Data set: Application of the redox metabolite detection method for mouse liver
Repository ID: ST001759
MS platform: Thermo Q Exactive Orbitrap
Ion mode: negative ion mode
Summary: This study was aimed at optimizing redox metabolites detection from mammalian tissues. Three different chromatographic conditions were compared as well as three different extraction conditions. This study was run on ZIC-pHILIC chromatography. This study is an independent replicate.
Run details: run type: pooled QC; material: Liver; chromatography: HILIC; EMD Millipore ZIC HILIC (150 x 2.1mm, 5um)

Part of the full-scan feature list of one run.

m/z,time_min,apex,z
197.119,2.02,2.9e4,-
674.408,2.02,2.4e4,1
233.191,2.02,2.2e4,-
224.028,2.02,2.2e4,-
251.165,2.02,2.1e4,-
251.202,2.02,1.7e4,-
634.375,2.04,4.1e4,-
299.027,2.04,3.9e4,-
628.328,2.04,3.3e4,1
209.119,2.04,2.9e4,-
476.279,2.04,2.8e4,-
571.291,2.04,2.7e4,1
221.155,2.04,2.2e4,-
267.160,2.04,1.6e4,-
500.279,2.06,4.2e4,-
371.208,2.06,3.4e4,-
586.364,2.06,2.8e4,-
230.997,2.07,8.3e4,-
201.023,2.07,8.1e4,-
499.293,2.07,6.9e4,1
114.936,2.07,5.0e4,-
210.041,2.07,3.0e4,-
115.004,2.07,2.5e4,-
578.347,2.07,2.0e4,-
431.219,2.07,1.9e4,-
139.077,2.07,1.8e4,-
285.271,2.07,1.7e4,-
291.161,2.07,1.5e4,-
478.295,2.08,7.2e4,1
437.268,2.08,7.2e4,1
604.327,2.08,4.8e4,-
435.252,2.09,6.0e4,1
524.278,2.09,4.6e4,-
433.237,2.09,2.7e4,-
494.326,2.09,2.6e4,-
356.173,2.09,2.3e4,-
97.030,2.09,2.3e4,-
153.992,2.09,2.3e4,-
640.350,2.09,2.0e4,-
227.129,2.09,2.0e4,-
501.282,2.09,1.9e4,-
126.093,2.09,1.8e4,-
592.363,2.09,1.8e4,-
243.992,2.12,2.9e4,-
159.103,2.12,2.2e4,-
648.391,2.12,2.1e4,-
130.051,2.12,1.9e4,-
236.125,2.12,1.9e4,-
207.103,2.12,1.8e4,-
280.207,2.12,1.8e4,-
213.150,2.12,1.7e4,-
299.150,2.12,1.6e4,-
606.341,2.13,1.8e4,-
512.269,2.14,9.4e4,1
153.092,2.14,3.9e4,-
199.134,2.14,3.0e4,-
125.097,2.14,3.0e4,-
501.322,2.14,2.0e4,-
137.097,2.14,1.9e4,-
463.283,2.14,1.8e4,-
181.087,2.14,1.7e4,-
605.330,2.14,1.7e4,-
471.313,2.14,1.6e4,-
166.041,2.17,6.0e4,-
149.010,2.17,5.7e4,-
394.966,2.17,4.3e4,-
167.038,2.17,3.6e4,-
194.906,2.17,2.9e4,-
213.143,2.17,2.9e4,-
232.925,2.17,2.8e4,-
200.129,2.17,2.5e4,-
457.235,2.17,2.2e4,-
213.016,2.17,2.2e4,-
166.044,2.17,2.0e4,-
221.119,2.17,2.0e4,-
201.077,2.17,2.0e4,-
113.097,2.17,1.7e4,-
464.992,2.17,1.5e4,-
412.118,2.18,2.7e4,-
131.036,2.19,4.1e4,-
151.077,2.19,3.6e4,-
191.108,2.19,3.4e4,-
173.118,2.19,3.2e4,-
183.103,2.19,3.1e4,-
554.312,2.19,2.8e4,1
125.024,2.19,2.7e4,-
96.970,2.19,2.4e4,-
141.056,2.19,2.4e4,-
487.307,2.19,1.8e4,-
119.050,2.19,1.8e4,-
275.169,2.19,1.7e4,-
236.105,2.21,2.9e4,-
123.045,2.21,1.9e4,-
187.061,2.21,1.9e4,-
242.176,2.24,4.1e4,-
139.938,2.24,2.6e4,-
114.020,2.24,2.2e4,-
793.549,2.24,1.9e4,-
740.525,2.24,1.8e4,-
247.170,2.24,1.6e4,-
